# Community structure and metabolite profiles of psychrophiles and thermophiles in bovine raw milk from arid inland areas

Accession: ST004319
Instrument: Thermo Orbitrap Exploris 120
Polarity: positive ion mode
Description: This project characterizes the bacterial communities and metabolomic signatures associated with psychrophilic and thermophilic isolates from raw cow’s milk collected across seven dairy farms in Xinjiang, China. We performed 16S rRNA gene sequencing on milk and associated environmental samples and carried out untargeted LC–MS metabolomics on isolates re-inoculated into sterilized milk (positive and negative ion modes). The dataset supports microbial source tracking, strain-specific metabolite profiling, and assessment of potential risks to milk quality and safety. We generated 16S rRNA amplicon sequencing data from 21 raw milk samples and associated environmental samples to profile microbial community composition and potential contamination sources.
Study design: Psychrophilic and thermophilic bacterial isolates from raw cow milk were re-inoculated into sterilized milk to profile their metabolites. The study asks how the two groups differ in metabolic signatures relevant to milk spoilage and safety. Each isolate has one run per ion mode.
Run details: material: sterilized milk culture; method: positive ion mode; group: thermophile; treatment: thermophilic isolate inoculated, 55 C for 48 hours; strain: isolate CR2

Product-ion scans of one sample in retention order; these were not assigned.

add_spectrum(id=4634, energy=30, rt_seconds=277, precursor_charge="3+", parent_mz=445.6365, m_z=np.array([202.108,397.104,708.752,1017.820]), ab=np.array([100.0,75.5,82.0,86.1]))

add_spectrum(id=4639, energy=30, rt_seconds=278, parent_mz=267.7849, m_z=np.array([81.070,101.035,102.092,123.117,136.062,202.108]), ab=np.array([70.6,52.8,49.1,90.0,52.1,100.0]))

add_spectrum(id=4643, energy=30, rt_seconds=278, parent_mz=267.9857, m_z=np.array([73.065,73.932,81.071,102.092,123.118,143.094,193.139,202.106,213.141,248.230,251.959,256.035]), ab=np.array([60.0,43.2,80.0,83.3,76.8,68.2,60.3,100.0,58.1,44.8,43.2,44.8]))

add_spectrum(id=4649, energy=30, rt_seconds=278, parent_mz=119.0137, m_z=np.array([58.065,59.073,66.895,72.081]), ab=np.array([5.7,16.7,3.8,100.0]))

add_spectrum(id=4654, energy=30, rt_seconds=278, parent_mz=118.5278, m_z=np.array([58.065,59.073,72.081]), ab=np.array([9.7,19.4,100.0]))

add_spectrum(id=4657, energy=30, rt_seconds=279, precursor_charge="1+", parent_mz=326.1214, m_z=np.array([58.048,207.185,252.083,294.097,326.122]), ab=np.array([27.4,29.0,29.7,30.1,100.0]))

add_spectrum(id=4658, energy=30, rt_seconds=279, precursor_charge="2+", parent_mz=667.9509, m_z=np.array([184.170,202.109,375.769,479.924,592.687,868.553,926.708,995.180]), ab=np.array([98.5,85.8,82.5,76.0,82.4,100.0,74.5,83.1]))

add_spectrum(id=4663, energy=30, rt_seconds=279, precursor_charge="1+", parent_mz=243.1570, m_z=np.array([104.906,137.832,206.788,243.158]), ab=np.array([5.7,7.9,7.1,100.0]))

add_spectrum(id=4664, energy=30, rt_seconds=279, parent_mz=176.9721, m_z=np.array([45.230,48.805,84.057,162.138]), ab=np.array([96.5,88.0,100.0,97.5]))

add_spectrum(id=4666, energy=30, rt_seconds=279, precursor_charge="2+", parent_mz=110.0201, m_z=np.array([77.999,87.004,87.505,88.004,89.507,90.008,98.512,99.013,99.512,110.020,113.964,118.528,131.974,154.990]), ab=np.array([45.0,100.0,5.6,7.8,55.8,4.2,58.1,4.6,8.6,47.4,27.1,3.6,14.7,8.7]))

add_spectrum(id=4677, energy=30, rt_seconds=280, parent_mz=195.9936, m_z=np.array([45.034,58.065,67.029,110.977,131.951,136.048,150.006,150.018,153.077,168.029,168.886,169.033]), ab=np.array([4.1,2.3,3.4,2.3,2.3,2.1,2.1,11.1,17.9,100.0,2.0,5.0]))

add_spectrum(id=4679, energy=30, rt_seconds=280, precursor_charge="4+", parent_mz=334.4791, m_z=np.array([150.579,193.138,202.108,345.243]), ab=np.array([46.2,56.6,100.0,53.3]))

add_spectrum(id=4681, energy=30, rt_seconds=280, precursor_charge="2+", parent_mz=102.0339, m_z=np.array([56.965,58.505,59.061,67.510,70.013,79.018,81.521,88.023,90.526,99.531,102.034,110.542,111.039,122.547]), ab=np.array([28.8,6.9,14.9,13.6,31.1,100.0,26.7,19.9,71.8,11.9,60.7,7.3,8.9,7.6]))

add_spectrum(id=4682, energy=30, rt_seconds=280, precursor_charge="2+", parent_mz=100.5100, m_z=np.array([50.949,59.060,60.045,64.332,70.013,79.018,79.696,80.739,88.023,177.809]), ab=np.array([7.2,100.0,8.5,6.5,16.0,29.7,6.7,6.2,7.4,6.5]))

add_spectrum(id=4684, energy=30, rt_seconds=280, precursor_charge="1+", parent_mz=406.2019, m_z=np.array([76.031,102.092,267.068,272.092,331.082,378.206,389.175,406.202]), ab=np.array([13.9,15.2,14.3,24.9,33.3,27.8,30.8,100.0]))

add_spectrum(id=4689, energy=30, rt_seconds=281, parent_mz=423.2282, m_z=np.array([61.668,106.834,156.725,423.232]), ab=np.array([57.9,49.0,57.8,100.0]))

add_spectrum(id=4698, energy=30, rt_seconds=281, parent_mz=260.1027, m_z=np.array([85.010,123.117,143.094,156.139,260.101]), ab=np.array([15.8,21.4,16.0,100.0,36.5]))

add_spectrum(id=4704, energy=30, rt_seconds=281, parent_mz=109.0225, m_z=np.array([42.034,77.001,77.999,86.007,87.004,96.010]), ab=np.array([18.8,3.2,36.6,9.4,100.0,4.0]))

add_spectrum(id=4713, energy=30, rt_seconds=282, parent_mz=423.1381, m_z=np.array([77.050,91.386,92.840,129.251,146.687,304.468,423.141]), ab=np.array([31.8,43.1,33.5,37.6,34.9,33.9,100.0]))

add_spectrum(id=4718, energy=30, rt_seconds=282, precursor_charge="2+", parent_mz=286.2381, m_z=np.array([62.060,81.070,88.076,88.565,102.091,123.117,128.107,145.050,168.029,224.573,270.280,388.306,389.310,510.416]), ab=np.array([24.7,14.6,11.7,5.0,100.0,39.8,6.2,17.7,5.6,5.4,40.8,95.3,18.5,9.4]))

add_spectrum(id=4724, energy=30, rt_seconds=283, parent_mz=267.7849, m_z=np.array([81.070,102.092,123.117,143.095,149.171,149.186,178.849,201.920,202.108,203.082]), ab=np.array([62.8,49.0,100.0,80.8,33.5,33.2,32.0,33.0,92.0,36.4]))

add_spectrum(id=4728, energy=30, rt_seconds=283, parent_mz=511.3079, m_z=np.array([120.081,127.921,166.085,213.984,219.151,281.154,299.165,341.720,451.285]), ab=np.array([96.6,56.6,66.4,64.2,100.0,97.0,64.8,55.3,73.6]))

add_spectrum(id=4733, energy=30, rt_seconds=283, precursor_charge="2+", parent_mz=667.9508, m_z=np.array([153.095,170.493,184.170,284.187,385.273,467.359,473.755,567.370,615.543,618.409,667.951,869.532,1151.737]), ab=np.array([71.0,59.0,100.0,66.6,66.7,54.2,62.5,65.1,57.8,58.0,63.3,74.4,68.9]))

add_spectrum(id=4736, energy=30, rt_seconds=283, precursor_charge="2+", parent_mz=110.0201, m_z=np.array([77.999,86.006,87.004,87.505,88.004,89.507,90.008,98.512,99.013,99.512,110.020,113.964,131.974,154.990]), ab=np.array([47.0,3.6,100.0,5.8,7.7,57.6,4.0,60.3,4.6,7.8,47.5,26.3,14.2,8.6]))

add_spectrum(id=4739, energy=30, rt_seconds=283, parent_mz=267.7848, m_z=np.array([143.095,200.535]), ab=np.array([100.0,58.4]))

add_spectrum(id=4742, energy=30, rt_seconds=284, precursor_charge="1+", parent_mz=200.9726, m_z=np.array([59.007,92.884,95.086,154.042]), ab=np.array([42.4,43.6,53.6,100.0]))

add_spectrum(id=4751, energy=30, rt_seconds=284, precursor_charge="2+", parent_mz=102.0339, m_z=np.array([56.965,59.060,67.510,70.013,79.018,81.521,85.029,88.023,90.526,99.531,102.034,110.542,111.039,122.547]), ab=np.array([31.6,17.4,12.5,29.5,100.0,29.9,5.2,24.8,77.9,14.5,67.4,7.1,9.6,8.6]))

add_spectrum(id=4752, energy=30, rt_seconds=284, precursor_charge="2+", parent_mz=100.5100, m_z=np.array([56.965,59.061,60.045,64.462,67.510,70.013,71.139,79.018,88.040,90.526,92.559,107.207,117.501,164.183]), ab=np.array([7.7,100.0,12.2,6.5,5.3,6.9,5.5,25.3,5.7,8.9,5.8,5.7,5.0,6.2]))

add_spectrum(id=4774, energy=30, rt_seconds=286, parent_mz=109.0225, m_z=np.array([42.034,68.994,77.001,77.999,86.006,87.004,96.009]), ab=np.array([20.1,2.0,4.1,39.5,9.2,100.0,3.8]))

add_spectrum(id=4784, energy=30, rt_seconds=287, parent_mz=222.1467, m_z=np.array([58.065,119.049,139.850,160.122,163.040,178.123,222.149]), ab=np.array([89.7,100.0,35.0,37.3,55.9,65.1,90.4]))
